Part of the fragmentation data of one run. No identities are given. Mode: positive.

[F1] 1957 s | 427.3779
Peak m/z	RelativeIntensity %
129.1473	56.30
141.0968	2.35
185.2163	7.12
249.0524	2.29
251.0478	6.88
268.8741	100.00
286.8492	31.79
315.0671	5.20
358.8588	5.20
380.9892	5.90
381.9362	3.97
407.1276	3.67
409.2432	5.56

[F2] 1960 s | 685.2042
Peak m/z	RelativeIntensity %
207.1898	2.38
221.1226	8.04
267.0338	4.49
281.1493	5.51
282.1099	4.69
325.0875	2.13
341.0156	22.19
342.0630	20.72
354.8896	8.51
356.1245	24.72
411.4985	5.51
428.9724	57.08
429.9099	100.00
523.4434	4.39

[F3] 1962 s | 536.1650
Peak m/z	RelativeIntensity %
281.0043	50.73
502.8805	36.25
518.7709	100.00

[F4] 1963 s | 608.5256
Peak m/z	RelativeIntensity %
311.2870	13.70
437.4178	4.09
448.0453	2.22
465.2216	4.39
528.9846	6.67
539.8528	11.18
540.8719	7.34
573.4739	28.93
589.6779	3.84
591.3068	100.00

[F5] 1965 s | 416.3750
Peak m/z	RelativeIntensity %
117.1322	4.85
229.0502	2.32
258.1530	7.49
259.0868	4.90
279.9909	5.21
290.9624	3.00
327.0330	6.02
328.0057	25.66
328.9792	15.86
331.2246	2.55
342.2156	3.20
356.0132	9.42
370.0099	8.47
370.9567	100.00
371.9575	3.24
374.8633	3.33
381.3494	5.64
395.9868	12.35
396.9469	3.21
399.0057	19.64
401.1340	2.76

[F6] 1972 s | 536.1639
Peak m/z	RelativeIntensity %
281.0201	58.11
502.8421	38.82
517.9263	2.55
518.7766	100.00

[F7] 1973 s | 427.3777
Peak m/z	RelativeIntensity %
129.1576	57.47
141.0350	5.30
147.1211	3.56
185.0770	6.76
251.2508	4.07
268.8250	100.00
287.1035	36.16
314.9253	2.40
359.8213	2.78
367.9611	2.58
369.1724	3.79
381.1750	4.82
409.5031	12.23

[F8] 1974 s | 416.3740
Peak m/z	RelativeIntensity %
144.9572	6.15
188.8644	4.88
202.8646	2.97
259.0879	6.17
269.9900	6.75
281.0464	2.99
301.2319	4.18
327.0297	12.65
328.0026	33.35
329.0240	32.20
341.9082	6.75
345.8609	3.51
347.0429	3.62
348.0053	10.16
349.1371	10.06
356.0552	16.08
357.1377	5.02
369.7744	3.53
371.1257	100.00
372.0874	5.93
381.1343	10.86
399.2651	8.89

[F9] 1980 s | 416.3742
Peak m/z	RelativeIntensity %
266.1814	2.63
327.1777	7.62
328.0290	18.85
328.9147	10.24
333.6721	5.05
345.6887	3.09
347.8196	5.16
355.6767	2.01
369.9149	6.49
370.9810	100.00
389.8073	4.20
399.1581	12.08

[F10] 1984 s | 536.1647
Peak m/z	RelativeIntensity %
281.0337	52.93
298.8923	4.63
502.3763	3.75
502.9390	34.30
518.0856	4.50
518.9237	100.00

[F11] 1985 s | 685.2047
Peak m/z	RelativeIntensity %
221.1103	3.54
267.2704	2.81
341.0993	20.35
342.0937	25.51
354.8573	6.91
355.3598	3.52
355.9715	9.46
359.0946	2.35
411.4153	4.30
428.9523	39.99
430.0096	100.00
445.8776	3.92
524.8076	2.84
577.9574	2.05
667.6338	2.29

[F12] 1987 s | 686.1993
Peak m/z	RelativeIntensity %
191.0396	2.55
267.0086	8.07
282.0464	2.34
341.0874	30.35
341.9264	16.43
343.1112	40.33
355.0453	28.52
356.2773	8.64
357.0634	22.94
412.3552	4.55
429.0551	43.95
429.9830	80.42
430.9565	100.00
439.4971	3.06
445.3122	2.24
446.8651	2.75
617.7227	11.95
627.1375	2.02

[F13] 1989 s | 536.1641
Peak m/z	RelativeIntensity %
281.0045	48.34
298.6740	6.35
468.8284	2.21
502.8244	42.09
518.7628	100.00

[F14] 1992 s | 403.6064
Peak m/z	RelativeIntensity %
249.1001	21.42
251.0826	21.70
256.0455	8.82
258.0958	14.36
269.2319	8.48
287.2727	4.87
290.3186	6.20
318.6800	9.37
328.9912	18.65
334.8943	100.00
335.8095	26.51
341.7273	4.73
342.9128	14.76
345.1311	6.99
356.9424	47.12
358.1313	7.94
362.0538	8.18
362.8654	10.05
368.0909	4.11
383.1818	4.64
385.1594	61.43
386.4196	15.75

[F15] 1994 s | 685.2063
Peak m/z	RelativeIntensity %
208.1770	2.98
221.2128	4.53
268.1923	2.43
282.1860	3.51
341.0277	21.18
342.0385	31.08
355.0116	7.00
356.0420	9.17
358.2820	2.85
359.1086	2.68
359.8126	3.42
411.3458	6.52
428.9677	58.35
430.0320	100.00
445.6841	2.58
523.5548	2.35
577.8572	2.03
616.9268	3.65
624.7366	2.71
638.7175	2.40
667.6838	3.16

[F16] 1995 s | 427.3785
Peak m/z	RelativeIntensity %
111.1466	22.13
129.0362	46.53
147.1822	4.58
185.1822	9.72
251.2321	6.99
264.8925	2.92
267.0020	2.62
268.9377	100.00
287.1549	35.55
291.0076	2.36
297.0373	2.19
315.2120	5.55
359.0517	3.48
366.8649	2.34
383.0344	2.76
409.3091	11.37

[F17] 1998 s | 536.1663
Peak m/z	RelativeIntensity %
281.0110	53.81
298.8102	4.04
502.3430	2.78
502.8629	38.65
518.7662	100.00
519.3187	8.17

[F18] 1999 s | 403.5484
Peak m/z	RelativeIntensity %
202.1370	6.30
226.9952	27.08
250.9604	10.43
256.7810	6.55
259.0000	3.63
267.1424	8.17
278.8637	5.89
318.0441	10.17
328.9135	17.10
334.8956	100.00
336.0431	9.01
344.0909	3.78
344.9091	2.77
356.9292	48.19
361.9091	4.74
383.4149	8.04
385.1411	22.08
386.3633	9.01

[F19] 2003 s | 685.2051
Peak m/z	RelativeIntensity %
208.0245	5.03
266.9594	5.42
268.1390	5.72
281.0062	3.32
281.9574	2.46
325.0744	2.32
341.0078	40.55
342.0390	35.62
355.0796	14.22
356.1393	26.25
358.8901	3.59
411.2631	8.97
429.0081	89.36
429.9246	100.00
439.5141	4.26
445.9093	5.30
551.7278	6.90
577.8792	5.06
624.9470	2.14
667.0233	2.68

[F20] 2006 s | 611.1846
Peak m/z	RelativeIntensity %
221.1927	4.82
222.1167	2.09
267.0073	5.41
268.0534	4.88
281.1078	7.75
282.0112	3.59
313.2677	14.83
337.3588	6.55
354.9869	72.46
356.0001	100.00
370.8922	3.36
372.0667	6.82
575.3947	24.40
577.9244	3.69
593.4335	11.38

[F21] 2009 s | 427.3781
Peak m/z	RelativeIntensity %
128.9874	59.91
140.8969	7.87
147.0924	2.38
185.1683	5.03
251.1460	4.79
265.1719	2.14
268.9097	100.00
287.0492	37.92
409.2980	6.23
410.3590	2.04

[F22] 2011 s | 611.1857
Peak m/z	RelativeIntensity %
221.1219	6.67
222.0974	3.93
267.0138	5.42
267.9988	4.92
281.0009	4.92
282.0219	4.39
313.1898	15.43
337.3601	8.84
339.0429	3.51
355.0193	64.79
355.9735	100.00
371.0324	3.92
372.0267	3.81
542.7494	3.75
575.4970	16.46
593.5131	6.57

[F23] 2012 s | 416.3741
Peak m/z	RelativeIntensity %
203.0180	4.19
255.8312	4.36
259.2248	2.85
327.0987	6.57
327.9771	27.44
329.0697	12.61
330.7668	2.67
345.9540	2.67
347.9864	4.23
370.9555	100.00
372.8608	2.24
395.8031	3.71
398.4285	16.99
407.3639	4.97

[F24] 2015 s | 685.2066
Peak m/z	RelativeIntensity %
221.2576	2.98
267.0105	9.72
268.0620	6.65
281.0509	8.04
282.1730	3.34
341.0607	37.62
342.0743	26.29
354.9186	19.24
356.0605	25.10
359.6750	2.07
411.3442	5.49
429.0287	78.17
429.9516	100.00
439.3770	3.89
523.3550	3.44
616.9233	5.44
649.8044	3.76
667.8852	3.49

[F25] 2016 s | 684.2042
Peak m/z	RelativeIntensity %
267.1324	4.02
340.9782	33.35
355.0367	21.68
428.9500	100.00

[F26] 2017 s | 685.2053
Peak m/z	RelativeIntensity %
221.1580	4.28
222.0653	3.70
267.0376	5.19
340.9801	26.64
342.0444	26.46
355.1068	20.06
356.1642	15.49
358.6861	2.67
383.0989	2.98
411.4654	4.68
428.9250	46.92
429.9976	100.00
616.7449	5.48
666.8214	2.15
667.5585	3.19
668.1057	2.98

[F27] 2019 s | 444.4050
Peak m/z	RelativeIntensity %
203.1818	2.03
217.0360	6.48
241.2727	2.06
269.0000	2.27
284.0766	10.36
292.7273	2.35
343.2348	5.61
370.1384	5.09
375.9755	15.30
377.0475	18.47
380.8182	2.29
383.9065	5.41
384.9610	7.48
393.2332	5.98
397.9604	4.61
399.1080	20.15
409.1334	5.82
423.7273	2.74
427.2234	100.00

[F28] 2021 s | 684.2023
Peak m/z	RelativeIntensity %
221.1675	6.40
267.0233	3.65
281.0642	3.00
341.0773	36.84
355.0913	21.07
428.9814	100.00
444.9267	4.65
666.7641	2.42

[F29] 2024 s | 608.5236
Peak m/z	RelativeIntensity %
396.8583	5.06
459.3163	3.55
539.5960	11.58
547.1357	3.19
558.4586	7.48
563.1111	7.82
573.4422	36.21
591.2254	100.00

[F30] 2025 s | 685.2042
Peak m/z	RelativeIntensity %
267.0452	2.03
268.0414	2.22
341.0811	15.65
342.0724	28.20
355.1208	17.40
356.0048	12.77
358.2771	5.42
394.1647	2.75
411.3611	4.21
428.9866	47.07
429.9670	100.00
510.9288	3.01
524.8959	2.59
667.7432	2.39

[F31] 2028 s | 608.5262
Peak m/z	RelativeIntensity %
311.3408	6.77
313.3651	3.42
336.1321	2.30
337.2199	2.12
485.2299	2.21
539.9307	18.21
540.7737	5.28
573.4726	24.72
590.6613	6.68
591.3341	100.00

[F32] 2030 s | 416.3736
Peak m/z	RelativeIntensity %
202.9818	8.47
273.3118	3.09
287.3152	2.42
326.9576	16.54
328.0747	22.91
328.9014	8.18
330.7695	2.76
345.7725	3.26
353.0862	4.41
356.0433	2.78
356.9509	3.78
358.2249	3.77
370.0078	7.37
371.0081	100.00
374.8208	4.28
381.2461	11.04
398.1246	14.36
399.1208	9.55

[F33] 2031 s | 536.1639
Peak m/z	RelativeIntensity %
221.1439	2.16
281.0042	100.00
298.3121	2.33
298.9149	3.54
415.1114	3.75
467.8171	2.78
502.8634	62.70
518.5355	88.43
519.0598	74.46

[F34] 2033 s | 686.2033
Peak m/z	RelativeIntensity %
206.9131	3.58
267.1747	2.10
341.0965	16.91
342.0908	5.82
342.9271	14.84
355.0153	11.55
355.9887	7.06
357.1057	11.90
371.1895	3.09
428.9518	44.29
429.9462	26.61
431.0571	100.00
547.7309	2.57
617.5966	3.49
668.7525	3.66

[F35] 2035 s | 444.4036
Peak m/z	RelativeIntensity %
231.0214	11.44
240.8695	4.98
281.1818	2.04
282.1446	4.17
282.7807	6.13
283.8132	7.80
299.7766	3.82
309.0436	4.24
343.2383	4.57
358.8678	3.92
375.9802	8.68
376.8212	6.56
378.1266	5.11
385.0000	2.16
397.6884	4.53
399.1521	27.12
409.3639	11.49
426.3112	4.61
427.2514	100.00

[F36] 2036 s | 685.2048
Peak m/z	RelativeIntensity %
206.9995	2.05
222.1476	5.77
267.0904	4.30
281.1129	7.46
340.9854	34.20
342.0477	25.44
355.0515	16.41
356.1299	14.09
358.6769	2.20
428.9487	65.04
430.0105	100.00
446.0725	4.54
577.6476	3.50
616.5179	2.95
667.3782	2.93

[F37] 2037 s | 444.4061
Peak m/z	RelativeIntensity %
227.0753	10.96
231.1309	4.45
282.2278	5.03
308.0139	7.83
375.7688	13.42
397.7835	22.56
399.2775	8.47
409.3530	8.36
425.8595	5.47
427.0894	100.00

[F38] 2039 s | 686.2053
Peak m/z	RelativeIntensity %
341.0322	19.18
342.0007	12.46
343.0621	21.47
355.0505	5.28
356.1389	6.25
356.9337	10.11
359.6777	2.80
429.0694	47.12
430.0007	20.21
430.9271	100.00
617.7615	7.83
668.9173	5.77

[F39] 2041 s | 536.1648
Peak m/z	RelativeIntensity %
280.9947	47.29
502.8414	38.16
518.8029	100.00

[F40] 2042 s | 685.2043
Peak m/z	RelativeIntensity %
267.0916	3.02
268.1095	5.54
335.3240	2.84
341.0610	31.84
342.0628	45.78
355.0096	15.47
356.0812	18.23
359.0048	5.39
401.8668	2.33
428.9890	66.65
430.0035	100.00
490.0036	3.17
523.5397	3.31
534.7784	2.23
551.7673	2.19
638.9406	2.81
664.6322	2.15

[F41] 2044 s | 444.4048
Peak m/z	RelativeIntensity %
145.0495	15.52
221.0000	6.54
222.2640	18.29
226.9175	27.93
231.0652	52.39
280.1312	10.49
282.1763	17.85
283.9123	23.11
311.3136	8.79
315.0368	10.91
318.0539	10.17
319.2226	15.20
375.7667	14.71
376.9592	21.86
384.0870	19.20
384.9016	19.92
397.9802	56.84
399.0831	25.81
408.7660	23.94
409.2843	26.25
423.7785	13.10
427.2216	100.00

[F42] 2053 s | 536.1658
Peak m/z	RelativeIntensity %
221.1440	3.04
280.9633	59.13
298.9433	2.56
502.8857	40.28
518.7689	100.00
519.3282	3.45

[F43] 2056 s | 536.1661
Peak m/z	RelativeIntensity %
280.9871	55.13
298.7266	4.84
502.8534	37.96
517.7218	2.18
518.7781	100.00

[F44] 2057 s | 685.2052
Peak m/z	RelativeIntensity %
206.9872	4.13
221.1409	4.67
266.8125	2.18
341.0364	20.40
342.0887	25.78
355.0011	15.11
356.0990	17.18
367.2571	3.41
411.4938	3.94
429.0680	68.55
429.9609	100.00
439.5230	2.98
445.8471	3.35
638.9071	4.19

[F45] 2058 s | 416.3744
Peak m/z	RelativeIntensity %
119.9659	2.24
226.9508	2.58
240.9616	2.62
255.0337	2.34
257.1061	4.49
257.9445	5.37
258.9085	7.59
267.0416	8.29
316.8711	2.40
327.1288	2.19
327.8148	21.28
329.0594	15.03
338.1408	3.13
347.0458	2.93
347.9447	5.95
349.0377	3.07
355.3229	6.07
356.8940	9.84
370.0318	10.36
370.9758	100.00
395.7259	3.99
399.2365	15.33

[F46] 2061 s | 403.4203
Peak m/z	RelativeIntensity %
171.0397	4.47
225.0495	6.59
252.9157	8.94
266.9920	16.38
300.1317	3.80
328.8921	27.49
334.8150	100.00
335.9091	2.38
340.1818	2.47
343.0985	7.38
356.9263	26.00
361.7273	2.07
367.2493	12.21
384.9966	11.60
386.1427	19.08
387.0752	10.39

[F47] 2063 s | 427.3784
Peak m/z	RelativeIntensity %
111.0957	19.71
129.1516	43.53
185.1792	6.87
251.1909	3.85
268.9033	100.00
277.0950	3.00
287.0434	31.25
315.1115	4.59
358.8447	4.72
381.0115	3.03
409.3341	4.51

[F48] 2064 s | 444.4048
Peak m/z	RelativeIntensity %
231.1309	18.71
283.9095	20.04
288.0414	11.51
296.0000	2.74
319.0909	2.49
331.1893	11.71
337.4073	9.08
343.8182	2.56
361.1818	2.67
369.9631	7.55
375.7449	25.34
377.0373	5.41
380.4567	10.82
385.0372	15.88
398.0422	6.05
400.1818	2.14
409.3468	17.70
426.1924	11.78
427.1547	100.00

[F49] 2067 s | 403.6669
Peak m/z	RelativeIntensity %
199.2336	8.70
242.9645	6.11
244.8182	3.38
251.0000	2.24
258.1818	2.61
321.1393	5.15
328.9534	19.31
334.8263	100.00
335.9091	2.68
345.3127	17.10
356.9887	32.54
358.9091	2.44
361.8571	5.39
367.3623	13.55
368.1864	9.30
372.0909	2.30
375.8182	2.94
384.7680	7.62
385.3316	46.75
386.1675	11.19
395.3160	12.95

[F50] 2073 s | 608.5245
Peak m/z	RelativeIntensity %
311.2185	3.15
321.9651	3.17
364.9882	4.74
423.2216	2.17
454.9555	2.76
455.9482	2.73
503.2842	4.14
539.7977	11.94
540.7890	13.31
561.8576	3.43
572.7792	2.18
573.5556	8.01
590.5934	2.45
591.3474	100.00

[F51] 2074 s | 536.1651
Peak m/z	RelativeIntensity %
221.1683	3.48
281.0004	50.63
502.8046	33.67
518.8386	100.00

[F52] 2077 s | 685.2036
Peak m/z	RelativeIntensity %
267.1103	6.91
268.1032	2.69
281.1662	4.06
341.0223	27.61
341.9946	18.70
355.0892	17.26
356.0754	14.48
358.7614	4.03
411.3864	3.92
428.9597	78.71
429.9717	100.00
522.9206	2.43
616.8725	6.22
638.7524	2.98
667.9324	4.82

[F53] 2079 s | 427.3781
Peak m/z	RelativeIntensity %
111.1524	16.65
129.0065	48.27
147.1456	3.70
251.0872	3.54
268.8581	100.00
286.9549	40.89
315.0956	5.51
381.0211	4.33
409.2899	9.76

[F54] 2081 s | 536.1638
Peak m/z	RelativeIntensity %
221.1837	3.39
280.9733	56.49
298.8386	3.18
502.8454	43.21
518.1156	4.21
518.8123	100.00

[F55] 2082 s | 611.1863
Peak m/z	RelativeIntensity %
221.0617	3.78
222.2114	2.36
267.0755	6.65
268.0497	5.76
280.9989	7.60
282.1242	4.44
313.1934	21.34
337.3703	8.92
355.0163	87.40
356.0161	100.00
371.1240	6.41
372.0646	7.78
564.9822	2.69
575.4389	18.71
577.8738	5.78
593.2673	8.53

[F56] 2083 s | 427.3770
Peak m/z	RelativeIntensity %
129.0347	41.53
141.1011	2.14
251.0840	3.57
264.9335	3.05
268.9323	100.00
287.0996	29.20
314.9955	4.05
380.9828	3.80
391.0807	2.18
409.2943	9.90
410.0908	2.55

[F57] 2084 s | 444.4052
Peak m/z	RelativeIntensity %
231.2238	13.67
245.0361	6.91
284.0000	2.79
291.2362	8.21
293.0005	11.93
308.8180	14.64
309.9645	6.19
311.2778	9.00
315.2727	2.95
336.9559	8.06
358.6844	8.01
375.8336	15.32
376.9547	7.73
384.2727	2.37
384.9091	2.73
397.8156	23.77
399.1331	15.31
399.7774	5.29
402.7509	7.31
409.3487	27.61
426.2364	21.35
427.1818	100.00

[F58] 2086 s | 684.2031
Peak m/z	RelativeIntensity %
207.0308	2.71
221.1875	2.87
266.9968	4.93
281.0555	2.26
341.0169	37.23
355.0875	20.26
358.8109	2.62
428.9529	100.00
444.8887	3.20
666.6962	2.61

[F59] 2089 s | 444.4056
Peak m/z	RelativeIntensity %
231.0499	11.57
258.3168	10.04
284.0852	14.32
290.7656	10.73
334.0000	3.42
337.0909	3.82
345.9091	3.24
355.9091	5.15
371.0909	3.43
376.9127	66.41
383.8141	15.82
386.2727	3.25
397.9438	35.06
409.3636	3.93
426.2238	45.53
427.0564	100.00
435.2301	8.73

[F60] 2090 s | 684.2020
Peak m/z	RelativeIntensity %
207.1281	2.16
221.0886	4.84
267.1193	4.50
281.0924	2.56
341.0335	36.16
354.9715	28.61
358.6670	3.64
429.0214	100.00
445.0215	3.69

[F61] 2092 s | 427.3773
Peak m/z	RelativeIntensity %
111.0880	9.96
129.0151	47.95
141.0013	7.62
185.1430	9.33
251.2857	3.71
268.9397	100.00
279.0355	2.14
287.0458	38.79
315.0034	11.07
358.9468	6.61
366.8199	4.64
380.8687	4.06
381.7943	2.01
409.2849	12.71

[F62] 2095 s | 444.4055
Peak m/z	RelativeIntensity %
221.1818	3.02
281.0000	2.08
296.0000	2.60
308.0000	2.09
325.3119	4.69
361.9663	5.37
362.6785	3.89
363.2727	2.10
375.9942	12.11
377.1373	5.05
381.0909	2.03
383.9042	27.00
398.9951	10.69
409.3533	10.38
427.2031	100.00

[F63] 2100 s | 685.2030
Peak m/z	RelativeIntensity %
221.2169	5.88
267.0919	3.90
268.1378	2.33
341.0209	26.88
342.0924	28.44
355.0364	8.87
356.0129	23.29
358.8136	2.93
428.9566	61.62
430.0477	100.00
446.1265	3.57
539.0066	2.45
624.7258	3.26
667.9136	2.53

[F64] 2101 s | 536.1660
Peak m/z	RelativeIntensity %
280.9913	51.56
298.9335	2.24
502.8422	35.96
518.7776	100.00

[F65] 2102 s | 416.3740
Peak m/z	RelativeIntensity %
242.0501	3.17
258.9991	5.29
270.1324	2.37
327.0079	9.03
327.9771	21.04
329.0160	14.33
335.0023	7.19
347.8684	7.67
353.6832	2.44
362.2401	2.69
369.7045	6.95
370.9759	100.00
398.9066	4.02

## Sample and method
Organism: Mus musculus
Instrument: LTQ-FT Thermo Scientific
Preparation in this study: Lipid droplets isolated from mouse liver, lipids extracted, diluted 1:50 for TG and 1:3 for phospholipids; reverse-phase C18 UHPLC (Hypersil GOLD) with positive ESI on LTQ-FT Ultra.
Treatment: fasted, normal chow diet
Method: TG positive mode LC-MS, LTQ ion trap
Material: hepatocyte lipid droplets
Genotype: wild type
Study: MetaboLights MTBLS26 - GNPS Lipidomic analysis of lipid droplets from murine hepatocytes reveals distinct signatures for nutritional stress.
